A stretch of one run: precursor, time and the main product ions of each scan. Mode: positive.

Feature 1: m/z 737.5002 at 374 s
(131.0913,14), (149.0999,13), (164.9344,18), (218.1816,14), (223.1364,16), (251.1552,16), (320.1756,12), (323.1167,12), (437.1923,58), (439.0164,12), (439.2038,12), (442.2836,12), (475.0593,13), (517.3505,12), (544.1711,13), (616.1674,12), (658.4047,12), (663.3821,14), (669.3396,14), (679.2276,15), (694.7347,13), (737.4984,100)

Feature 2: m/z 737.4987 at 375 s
(142.0847,13), (172.0947,12), (199.1122,14), (215.0482,13), (242.8267,12), (249.1775,13), (299.2515,13), (364.1747,14), (368.2907,12), (370.9851,14), (402.6780,14), (415.2278,14), (437.1913,34), (438.1857,16), (455.0878,12), (481.1747,13), (587.3022,13), (603.1802,13), (641.2931,15), (735.3967,13), (735.8664,12), (737.5023,100)

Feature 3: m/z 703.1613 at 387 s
(94.8827,7), (123.8365,7), (127.1163,7), (138.0222,8), (141.0631,8), (149.0604,15), (217.1173,8), (244.0925,7), (267.1411,7), (285.0665,7), (368.1234,9), (389.0483,36), (390.0548,8), (391.0462,17), (405.6878,8), (407.0562,100), (408.0583,12), (409.0484,25), (409.1264,8), (410.0593,7), (425.0409,10), (666.1863,9)

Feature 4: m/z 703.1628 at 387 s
(195.0993,5), (227.1363,6), (229.1961,5), (267.0541,6), (268.0709,5), (285.0677,5), (334.0927,7), (371.0770,14), (388.8735,5), (389.0463,48), (390.0440,17), (391.0450,17), (391.4060,6), (392.0418,7), (392.1181,5), (407.0578,100), (408.0602,20), (409.0561,47), (411.0522,7), (469.2071,5), (483.3274,5), (665.2531,8)

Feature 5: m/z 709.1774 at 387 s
(133.1294,6), (149.0606,10), (154.0558,6), (171.1002,5), (264.2732,6), (295.1670,5), (337.1042,100), (338.1077,42), (339.0927,6), (386.0523,5), (392.0451,8), (393.0424,7), (396.2384,5), (399.0758,11), (407.0502,6), (409.0532,13), (410.0550,7), (411.0432,11), (414.0520,5), (417.0812,14), (427.2554,5), (451.3009,5)

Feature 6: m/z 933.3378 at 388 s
(53.0598,8), (175.1200,9), (189.0906,10), (227.1333,10), (245.0281,12), (305.9254,12), (308.7657,10), (337.1053,11), (338.1050,13), (392.0788,8), (409.0499,8), (427.2924,10), (432.0184,9), (540.1217,9), (616.2202,9), (619.2241,100), (620.2255,34), (621.2087,15), (621.2687,12), (637.2244,20), (637.2585,15), (788.7537,13)

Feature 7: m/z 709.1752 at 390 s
(175.1145,5), (236.1390,6), (277.2079,5), (337.1051,100), (337.2497,5), (338.1088,24), (392.0484,6), (395.0579,13), (397.0634,6), (399.0747,11), (407.0735,7), (408.0595,7), (409.0546,13), (410.0567,12), (413.0436,7), (454.3033,6), (495.2467,9), (546.2501,5), (619.2139,9), (639.8680,5), (641.3724,6), (685.2570,6)

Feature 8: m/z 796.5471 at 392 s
(149.0526,23), (159.1123,34), (209.0332,24), (227.1245,23), (245.1366,27), (281.2036,29), (285.0569,27), (317.1945,23), (337.1000,56), (339.2934,24), (370.2157,37), (373.1029,33), (381.0180,32), (438.2125,33), (467.7090,27), (483.1499,28), (656.3094,24), (669.1487,39), (723.1871,27), (735.4212,26), (792.4468,24), (796.5463,100)

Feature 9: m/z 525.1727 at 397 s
(95.0867,9), (109.1054,13), (140.0636,9), (149.0537,9), (157.0853,17), (167.1062,7), (179.0053,8), (187.1328,12), (190.1579,8), (210.0058,7), (232.9365,7), (249.1648,9), (305.1049,9), (334.1139,10), (337.1051,8), (341.1193,10), (361.2216,8), (364.1821,8), (403.1726,11), (469.3312,8), (523.3205,8), (525.1729,100)

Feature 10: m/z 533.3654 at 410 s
(121.1042,13), (131.0776,12), (142.0871,10), (146.1005,11), (151.0677,9), (167.1090,11), (185.0801,11), (195.0853,11), (209.1254,15), (257.1127,9), (261.1156,11), (290.1136,10), (305.1330,9), (335.1943,12), (372.8522,13), (374.9778,11), (401.1638,10), (435.9438,9), (464.0154,10), (481.2796,14), (531.3611,18), (533.3658,100)

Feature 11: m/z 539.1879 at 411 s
(89.0520,11), (101.0201,13), (115.0523,9), (141.0371,13), (145.0980,13), (164.1288,12), (166.0930,12), (223.1336,10), (234.1885,11), (241.1602,10), (245.1713,9), (261.1030,10), (287.0948,11), (357.1541,9), (381.2671,9), (468.4797,12), (469.0306,11), (498.2248,10), (524.6970,9), (532.3608,10), (537.0677,10), (539.1872,100)

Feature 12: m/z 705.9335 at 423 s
(133.0356,6), (133.0886,13), (144.0776,11), (147.0806,8), (155.0977,12), (175.0966,7), (177.1118,11), (197.0452,6), (199.1283,6), (210.1145,9), (221.1366,7), (227.1216,6), (232.1300,9), (265.1775,6), (292.1187,6), (333.2144,7), (355.2350,6), (365.1361,100), (365.2105,6), (366.1406,29), (703.4390,6), (705.9277,10)

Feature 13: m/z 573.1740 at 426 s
(89.0614,7), (127.1074,7), (133.0836,6), (139.0424,8), (149.1366,6), (163.0407,7), (177.1092,9), (183.0711,6), (193.1220,7), (211.1341,7), (212.9113,6), (234.0791,6), (331.1830,6), (352.0218,6), (382.0984,7), (435.2267,6), (459.1899,7), (467.3705,8), (505.7205,7), (524.2466,7), (571.3162,7), (573.1710,100)

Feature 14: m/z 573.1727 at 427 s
(133.1042,5), (135.0237,6), (163.1092,4), (172.1132,6), (173.0925,4), (178.9524,4), (189.0141,4), (197.1231,4), (201.0272,6), (209.1198,6), (221.1485,5), (233.0775,4), (262.1093,5), (267.0043,5), (292.2372,4), (315.1873,4), (381.1004,8), (382.0942,5), (418.1823,4), (566.3876,4), (566.8276,6), (573.1722,100)

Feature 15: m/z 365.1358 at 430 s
(91.0532,7), (95.0491,12), (105.0344,19), (135.1205,9), (154.9400,7), (171.0322,9), (174.9855,5), (259.1243,7), (304.8860,8), (324.3466,6), (363.1584,7), (365.1344,100)

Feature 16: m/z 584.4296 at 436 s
(121.0648,9), (174.1033,10), (182.0019,10), (189.1834,10), (242.2138,7), (242.2855,100), (243.2846,13), (244.2040,6), (244.2916,8), (245.1305,7), (269.1979,7), (295.1394,8), (317.2089,7), (362.1254,8), (365.1329,19), (379.2743,6), (407.1260,8), (407.2102,18), (487.2812,9), (495.2559,9), (529.0997,7), (540.1535,7)

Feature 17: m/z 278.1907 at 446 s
(105.1023,13), (115.0585,30), (117.0676,19), (119.9148,8), (121.0309,10), (121.0975,7), (124.0886,12), (127.0556,12), (149.0238,100), (150.0224,9), (161.0288,6), (176.9211,8), (179.0746,9), (191.0883,8), (192.0893,8), (193.0968,10), (203.0904,14), (205.1031,20), (208.1261,11), (218.1131,7), (239.1268,12), (257.1444,8)

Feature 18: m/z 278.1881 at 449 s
(48.9353,8), (77.0352,11), (81.0717,17), (91.0515,9), (93.0337,20), (115.0117,12), (121.0301,26), (129.0713,13), (136.1091,9), (136.9313,10), (149.0232,100), (150.0226,11), (167.0678,12), (173.8176,8), (178.1024,11), (191.0820,13), (193.0941,10), (201.0440,10), (202.0910,9), (204.0995,10), (205.0918,11), (233.1246,10)

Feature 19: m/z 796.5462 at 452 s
(109.0743,13), (155.0070,13), (173.0217,13), (176.0629,12), (185.0693,15), (219.0927,14), (263.1560,14), (406.8573,16), (444.7200,14), (453.3382,16), (524.8923,12), (535.1938,14), (589.3274,14), (597.2535,11), (607.5511,30), (619.3640,15), (675.3030,12), (680.3593,18), (689.2336,12), (733.0302,13), (741.5421,15), (796.5436,100)

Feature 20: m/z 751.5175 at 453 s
(107.0843,17), (121.1020,7), (125.0983,8), (142.9367,8), (154.0730,9), (157.1379,10), (164.0101,12), (184.0702,8), (189.1097,8), (229.1148,7), (242.2913,10), (273.2213,8), (339.2924,11), (365.2987,9), (367.3205,16), (579.5389,8), (665.4628,8), (709.5078,14), (710.5280,12), (749.4451,11), (749.4941,9), (751.5180,100)

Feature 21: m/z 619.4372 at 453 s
(83.0761,10), (90.0565,8), (118.0805,14), (119.0501,11), (134.0898,9), (134.9983,9), (135.1138,10), (147.0729,8), (197.0449,8), (224.1711,8), (225.1543,9), (242.0067,11), (292.2950,12), (343.2268,8), (379.1662,8), (524.3054,11), (532.3515,10), (557.9041,9), (603.4102,9), (616.5923,9), (617.1650,10), (619.4376,100)

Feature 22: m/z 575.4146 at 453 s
(83.0851,8), (96.9189,8), (121.1152,8), (123.0413,9), (171.1028,9), (204.0684,10), (214.0933,9), (221.2283,9), (247.1954,9), (250.1514,7), (289.1665,16), (291.2322,8), (324.1862,9), (337.2502,8), (339.0560,8), (387.2600,7), (397.1529,8), (429.2644,8), (441.2937,8), (493.1616,7), (542.3182,8), (575.4116,100)

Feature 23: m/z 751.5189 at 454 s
(109.1098,7), (120.9660,7), (134.0970,7), (149.1317,7), (164.0104,13), (166.2059,7), (171.0977,6), (178.1159,7), (184.0716,13), (292.2850,8), (294.3140,6), (316.1069,10), (323.2387,7), (365.3007,7), (367.3193,10), (381.2422,6), (407.2029,6), (409.1828,7), (437.2320,6), (565.2012,9), (577.5026,6), (751.5148,100)

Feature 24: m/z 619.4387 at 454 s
(89.0558,10), (109.0641,8), (132.0742,9), (135.0816,11), (177.1145,9), (186.0688,8), (199.1434,10), (204.0856,9), (248.1435,11), (256.9505,10), (286.9098,9), (287.0512,9), (291.2392,10), (292.3258,8), (366.9079,8), (415.0584,11), (417.8778,11), (436.2807,9), (528.4514,8), (537.3123,8), (617.4161,15), (619.4401,100)

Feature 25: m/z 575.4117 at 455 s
(96.0734,9), (114.1331,8), (195.0911,11), (225.0889,10), (263.1629,11), (331.1672,10), (353.2238,8), (375.2941,8), (386.1893,10), (406.2264,8), (415.1556,11), (425.3062,11), (428.2629,8), (432.0063,12), (472.1443,9), (481.2628,10), (499.2639,8), (519.3562,9), (570.4021,8), (573.3398,9), (573.4000,15), (575.4186,100)

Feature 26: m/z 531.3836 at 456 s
(89.0538,6), (105.0697,6), (156.9161,5), (159.0022,7), (169.0808,8), (186.9970,8), (188.9648,9), (189.1123,10), (277.2114,6), (284.9363,8), (292.2064,9), (339.2278,6), (361.1917,8), (362.8293,6), (393.3429,10), (429.2996,8), (483.3575,11), (498.2953,7), (510.1730,6), (523.2632,7), (529.3552,6), (531.3867,100)

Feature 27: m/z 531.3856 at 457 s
(211.0700,7), (221.1422,5), (225.2195,4), (227.1238,7), (229.0723,7), (275.7832,7), (285.1709,7), (295.1869,6), (309.2193,6), (335.0556,6), (345.2214,6), (350.1809,5), (367.0441,7), (389.2962,8), (399.2347,6), (403.2643,5), (479.2272,6), (513.4464,5), (514.2800,6), (529.3049,7), (529.3707,11), (531.3842,100)

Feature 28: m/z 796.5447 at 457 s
(97.0988,15), (145.9947,15), (175.8992,13), (184.0764,19), (191.1459,13), (202.0314,13), (232.0211,16), (239.1728,13), (277.2012,13), (341.2918,13), (347.2114,19), (354.2960,14), (355.2994,13), (371.1571,13), (408.0286,12), (515.9990,14), (540.3101,14), (606.5537,13), (607.5531,20), (608.5513,22), (759.4547,14), (796.5455,100)

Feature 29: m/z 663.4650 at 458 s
(89.0594,4), (95.0840,4), (119.0890,4), (133.0879,8), (136.0603,4), (148.1111,4), (187.1545,4), (209.1310,5), (213.1052,3), (219.1279,3), (242.9319,4), (247.7486,4), (299.1998,4), (309.1704,4), (321.2397,3), (323.2523,3), (366.2905,4), (470.2575,3), (650.3597,4), (653.0543,5), (661.3600,4), (663.4648,100)

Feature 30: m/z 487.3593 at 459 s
(97.1028,6), (140.0706,5), (147.0751,6), (164.9215,6), (173.1158,6), (229.1596,7), (242.1641,8), (243.1457,6), (275.0608,7), (277.1979,7), (294.3031,6), (295.1597,7), (296.1577,7), (304.1162,7), (343.0680,6), (345.2326,9), (386.2079,7), (426.1870,6), (453.3210,5), (469.3312,5), (485.3408,7), (487.3583,100)

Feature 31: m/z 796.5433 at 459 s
(117.0909,10), (123.0389,9), (165.1309,9), (171.1155,12), (216.9177,9), (229.1505,9), (256.8161,11), (263.1268,9), (274.0891,12), (291.1537,18), (311.0993,8), (318.6974,10), (368.1189,12), (406.7648,8), (479.2273,9), (481.2094,10), (514.2080,9), (579.3658,9), (637.0804,9), (664.4725,9), (782.2841,9), (796.5444,100)

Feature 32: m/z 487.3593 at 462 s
(114.0947,6), (114.9627,4), (121.1020,5), (125.1049,5), (131.0845,6), (150.0554,4), (173.0741,6), (185.0098,4), (345.2403,4), (377.2948,5), (401.0722,5), (407.3547,4), (417.2273,4), (420.9141,4), (435.7903,7), (437.2688,5), (444.2172,6), (446.4153,4), (473.2846,4), (485.0679,8), (485.3656,4), (487.3593,100)

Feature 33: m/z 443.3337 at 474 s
(87.0430,3), (145.0979,2), (177.0299,5), (179.0669,7), (191.1459,2), (202.9677,2), (213.0239,2), (217.0612,3), (231.0368,2), (259.0317,10), (277.0501,2), (287.0998,4), (300.0565,3), (315.0960,9), (316.0978,3), (333.1071,7), (343.1598,4), (371.1607,3), (385.1772,4), (389.1705,11), (390.1810,3), (443.3330,100)

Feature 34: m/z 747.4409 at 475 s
(66.8932,6), (131.0706,5), (133.0901,7), (145.0690,6), (153.1809,6), (175.1407,6), (183.1648,5), (183.2188,5), (184.0710,10), (315.0941,7), (334.1066,5), (362.8668,5), (389.1678,12), (445.2328,100), (446.2368,22), (447.2307,9), (453.2943,5), (521.3273,6), (555.7125,5), (603.5201,6), (605.3688,5), (606.5541,7)

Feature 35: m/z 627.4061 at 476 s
(112.8960,9), (119.0934,14), (135.0029,8), (173.1132,8), (176.0601,9), (230.1627,9), (239.0560,11), (264.2760,9), (286.1924,8), (290.1913,9), (323.1737,9), (325.0991,13), (325.1973,100), (326.1973,29), (357.0665,10), (365.2792,8), (374.0966,11), (392.8854,13), (441.2054,9), (467.3223,9), (504.3971,10), (587.3213,8)

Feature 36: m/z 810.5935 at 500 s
(120.9665,8), (125.0011,13), (146.9824,16), (161.1348,9), (170.0797,9), (184.0717,100), (185.0719,9), (203.0330,9), (207.9970,59), (217.1170,9), (256.0809,8), (264.2699,9), (274.0959,15), (389.3062,9), (434.2851,10), (467.3139,10), (605.5523,22), (627.5388,13), (628.5449,9), (629.5419,9), (751.6119,9), (810.6035,54)

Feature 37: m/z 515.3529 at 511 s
(93.0694,7), (117.0158,7), (143.0104,11), (177.0879,8), (184.8910,11), (213.1404,10), (215.1825,11), (233.1827,7), (263.1627,10), (269.8704,7), (284.2558,7), (286.2299,9), (317.3366,7), (347.1379,9), (400.2056,7), (459.2025,5), (469.2717,10), (469.3405,6), (490.2305,6), (504.9740,7), (513.3438,5), (515.3542,100)

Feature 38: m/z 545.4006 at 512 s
(100.9562,7), (107.0823,12), (120.1000,10), (126.0628,15), (140.0614,11), (142.1014,12), (164.9141,11), (165.0877,16), (233.9816,15), (297.8436,13), (334.1398,9), (339.2170,9), (358.1496,9), (386.3139,13), (437.9801,8), (438.2256,10), (478.3320,11), (478.7451,10), (479.3116,9), (503.2823,9), (542.8646,11), (545.4025,100)

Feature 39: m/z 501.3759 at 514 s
(116.0715,8), (119.0891,12), (121.0604,9), (133.0835,9), (135.1161,9), (140.0684,8), (164.9242,10), (173.0349,10), (199.0899,7), (235.1263,12), (255.0609,7), (268.9828,7), (333.0614,10), (341.3180,9), (365.1847,8), (371.1653,7), (414.9688,8), (417.6863,7), (452.7164,11), (457.2831,9), (469.3145,9), (501.3726,100)

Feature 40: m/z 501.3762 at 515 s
(88.0605,11), (149.1292,8), (163.1472,10), (175.0884,12), (188.0233,12), (211.0530,7), (243.1305,8), (299.1314,6), (313.2808,6), (353.2751,6), (356.2410,5), (365.1429,8), (392.4408,6), (394.1991,9), (411.2680,6), (441.1683,5), (452.1795,8), (457.2704,13), (481.3015,7), (481.6810,8), (499.3073,7), (501.3724,100)

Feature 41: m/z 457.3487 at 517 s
(124.9982,9), (134.0231,13), (153.0237,13), (157.0880,10), (173.1317,12), (177.0746,10), (185.1289,13), (209.0824,11), (235.8920,10), (239.1455,12), (264.1633,13), (293.2371,14), (302.0057,10), (321.9995,12), (329.2091,11), (344.2255,10), (370.2239,10), (389.9992,8), (397.1211,15), (425.2976,10), (455.3511,10), (457.3513,100)

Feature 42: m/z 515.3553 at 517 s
(125.0583,13), (134.0691,11), (151.1117,15), (185.0694,12), (194.0096,13), (198.1906,14), (209.1888,12), (237.9911,12), (250.9664,12), (251.0581,15), (256.2561,21), (283.2646,12), (311.3312,12), (336.0356,14), (386.1892,14), (390.1327,11), (395.3603,15), (433.0270,13), (459.3472,12), (480.7348,11), (503.3224,12), (515.3600,100)

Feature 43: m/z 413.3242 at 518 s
(134.1060,13), (147.1237,10), (173.1371,8), (210.9262,8), (217.1642,7), (217.1906,9), (225.0918,9), (228.1741,13), (228.8954,5), (239.0627,6), (257.1162,7), (304.9980,9), (322.0105,7), (335.0164,9), (344.2074,10), (352.3613,5), (375.0900,8), (392.1537,10), (405.8001,6), (410.6841,5), (411.2240,11), (413.3221,100)

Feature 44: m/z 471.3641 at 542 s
(95.0977,13), (146.9331,11), (189.0632,12), (196.1307,8), (223.1009,9), (237.0444,7), (249.1212,7), (251.0436,10), (259.1728,13), (264.1245,11), (289.3119,7), (298.1936,11), (317.9743,7), (363.1667,8), (366.2454,7), (411.1270,9), (413.3023,9), (415.3173,7), (437.2192,8), (453.3216,10), (468.3290,8), (471.3632,100)

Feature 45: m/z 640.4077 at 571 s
(115.0756,14), (117.0931,17), (118.0933,17), (163.0989,14), (185.1531,16), (200.1205,29), (229.1055,12), (248.1149,12), (256.1541,16), (261.1733,22), (275.2621,15), (338.2655,12), (341.0975,12), (373.2053,13), (399.2628,14), (487.3230,12), (617.3669,13), (625.9163,12), (629.6768,20), (632.4782,14), (638.5166,17), (640.4077,100)

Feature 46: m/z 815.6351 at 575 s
(110.0230,7), (115.0777,5), (120.9422,4), (153.0825,4), (184.0079,5), (184.0740,100), (186.0777,5), (207.9990,25), (266.2509,5), (605.5610,6), (627.5207,6), (629.5323,6), (631.5619,16), (632.5702,9), (633.5696,4), (633.6481,6), (725.4960,7), (752.5078,6), (811.5977,5), (812.5945,6), (813.5422,4), (815.6332,9)

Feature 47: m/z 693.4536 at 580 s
(95.0822,13), (126.1007,14), (190.8988,13), (193.0830,12), (211.0010,12), (227.1251,19), (228.1348,12), (234.1792,14), (284.8183,14), (365.2314,14), (379.2666,11), (437.2078,22), (451.2878,12), (495.2934,17), (551.3307,12), (607.3878,12), (607.9399,12), (663.4516,17), (664.0171,12), (691.4485,31), (691.8821,11), (693.4540,100)

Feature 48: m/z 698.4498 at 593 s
(87.0430,10), (114.1074,12), (140.9566,11), (157.0978,11), (186.1199,15), (190.9097,11), (200.1290,12), (201.1227,15), (203.1321,21), (244.1604,11), (291.2216,10), (305.2022,10), (319.2061,20), (339.2826,10), (371.2339,13), (413.2735,11), (417.2392,10), (457.3464,11), (690.6953,12), (696.4802,20), (696.6323,12), (698.4471,100)

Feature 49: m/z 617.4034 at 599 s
(87.0486,24), (109.1013,20), (135.0837,31), (145.0835,25), (150.0651,25), (157.1194,33), (209.0332,25), (215.1616,23), (282.8196,20), (324.8091,22), (346.7822,23), (352.8012,20), (423.2459,23), (429.2863,23), (471.2801,20), (520.2618,25), (523.9182,19), (613.6338,20), (614.4860,20), (614.9344,21), (615.5844,96), (617.4056,100)

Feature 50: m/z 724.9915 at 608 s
(87.0454,23), (108.0824,5), (145.0877,7), (200.1199,24), (203.1295,13), (229.1429,8), (258.1651,8), (261.1673,5), (313.7321,5), (339.2888,7), (466.7950,5), (511.3555,7), (607.4005,7), (640.3979,5), (663.4573,7), (664.4428,6), (685.2953,5), (685.4360,100), (685.7705,5), (686.4419,33), (703.4436,5), (724.9935,18)

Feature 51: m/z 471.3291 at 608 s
(98.0633,10), (107.9733,11), (171.0146,12), (204.9926,13), (219.2021,7), (250.1895,9), (261.9487,8), (284.8144,9), (302.8322,6), (304.3250,10), (331.1311,10), (369.2306,8), (374.1552,9), (427.2558,6), (469.2022,13), (469.3882,33), (469.4702,11), (471.3339,100)

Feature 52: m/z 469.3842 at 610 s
(162.9946,8), (170.1547,11), (190.9029,8), (195.1211,6), (209.1510,11), (237.9415,7), (285.8124,6), (299.2547,5), (313.9104,6), (348.9358,6), (371.1685,7), (373.2971,9), (395.8898,8), (401.2907,6), (425.3009,6), (467.3091,6), (467.3435,8), (467.4337,6), (469.3832,100)

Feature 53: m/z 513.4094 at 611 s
(159.1349,8), (179.8121,9), (201.0466,8), (282.8628,9), (303.1497,8), (318.9919,12), (339.1359,9), (346.3711,9), (354.7975,9), (360.1607,9), (381.8100,9), (383.8013,9), (406.3719,10), (411.2674,9), (425.3338,11), (426.8068,7), (431.1999,10), (437.1353,7), (455.0620,8), (469.3236,7), (481.0000,11), (513.4117,100)

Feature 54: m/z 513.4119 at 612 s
(80.9518,34), (118.9720,27), (146.9162,34), (199.9013,31), (205.1288,30), (254.2647,34), (256.2651,36), (257.2944,28), (265.0588,27), (301.1287,28), (303.8565,37), (309.8142,31), (317.2762,42), (327.9334,27), (336.7975,27), (364.7859,29), (383.3345,26), (408.7803,30), (468.9786,27), (469.3092,28), (489.7065,32), (513.4121,100)

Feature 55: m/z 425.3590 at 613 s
(81.0717,9), (82.9456,9), (109.1032,10), (116.9813,9), (123.1184,11), (140.9024,10), (147.9202,10), (157.1035,10), (175.1093,9), (177.1115,12), (178.2137,10), (184.8962,18), (189.0009,9), (190.9070,10), (201.1143,9), (203.1435,10), (305.6678,9), (321.1379,10), (399.3779,10), (406.2880,9), (423.3194,10), (425.3575,100)

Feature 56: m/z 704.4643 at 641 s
(99.0775,22), (115.0776,22), (198.8651,26), (203.1177,21), (206.0776,25), (206.1410,29), (215.1411,21), (229.1323,22), (261.1344,22), (264.1885,24), (291.2163,39), (339.2842,53), (375.2582,21), (460.9964,21), (469.3092,27), (480.2980,24), (527.3399,21), (537.5225,24), (644.4212,21), (701.0193,22), (701.9565,42), (704.4668,100)

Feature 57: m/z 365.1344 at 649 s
(123.0854,57), (138.1272,34), (141.9615,32), (164.9191,38), (176.0576,38), (183.1839,100), (184.8476,21), (184.8848,40), (191.1819,25), (200.0277,54), (258.2327,30), (305.1538,35), (324.3240,29), (337.3997,34), (349.3311,31), (363.1930,43)

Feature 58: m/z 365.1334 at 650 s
(95.0899,57), (158.8718,56), (184.8896,100), (185.8840,50), (198.9831,35), (251.1015,32), (324.3219,37), (349.3223,47), (350.3262,28), (362.9768,21), (363.2382,38)

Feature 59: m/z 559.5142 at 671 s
(158.9619,8), (159.9635,6), (216.9310,8), (265.0230,8), (296.9005,7), (297.2328,7), (300.1186,7), (308.9992,6), (331.1845,6), (357.1514,8), (457.2698,7), (458.4225,6), (463.2445,8), (484.1354,8), (496.3267,6), (515.3196,23), (516.3202,7), (536.3668,10), (537.3064,7), (553.0356,7), (557.4338,7), (559.5164,100)

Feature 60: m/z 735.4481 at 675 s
(87.0467,14), (162.9964,11), (192.9253,13), (216.9164,12), (242.0959,12), (271.0172,12), (289.1625,11), (292.1587,10), (311.1201,9), (314.8584,10), (328.9236,12), (339.2868,10), (347.3223,10), (431.9017,11), (439.8366,11), (468.3065,9), (490.9690,13), (597.0146,11), (668.0073,10), (733.3145,10), (733.4697,17), (735.4478,100)

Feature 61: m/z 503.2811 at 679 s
(90.9791,15), (163.0350,17), (164.9289,13), (166.0976,13), (176.0598,11), (182.9037,14), (184.8887,12), (213.0178,14), (247.8889,16), (280.9666,14), (296.9000,14), (300.1559,15), (334.0552,14), (399.2241,19), (432.9967,11), (444.3082,12), (457.2732,15), (458.2761,14), (479.2221,11), (496.7466,14), (501.3288,14), (503.2834,100)

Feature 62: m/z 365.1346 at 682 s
(90.9737,85), (108.0781,63), (158.9621,88), (182.8934,60), (183.1839,62), (184.8896,90), (217.1874,100), (225.1035,53), (239.1393,59), (275.0677,68), (333.8527,63), (348.2015,74), (349.2037,65), (349.3115,79), (349.3375,76)

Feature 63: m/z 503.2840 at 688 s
(125.0939,14), (162.0523,11), (162.9950,14), (185.8789,14), (195.0133,19), (241.1078,17), (242.8487,14), (252.8753,12), (291.0627,11), (294.9963,15), (303.8221,15), (314.1647,13), (336.9875,13), (357.2925,13), (398.9615,12), (399.2428,21), (411.2642,14), (445.3118,14), (457.2753,14), (458.2766,15), (501.2911,12), (503.2818,100)

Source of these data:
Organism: Mus musculus
Mass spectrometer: maXis
Study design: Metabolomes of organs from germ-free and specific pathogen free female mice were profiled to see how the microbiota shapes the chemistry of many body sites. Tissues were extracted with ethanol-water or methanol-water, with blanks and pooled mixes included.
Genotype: specific pathogen free
Sex: female
Method: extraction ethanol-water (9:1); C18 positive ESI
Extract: ethanol-water (9:1)
Health: healthy
Study: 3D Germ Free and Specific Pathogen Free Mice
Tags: mouse
Repository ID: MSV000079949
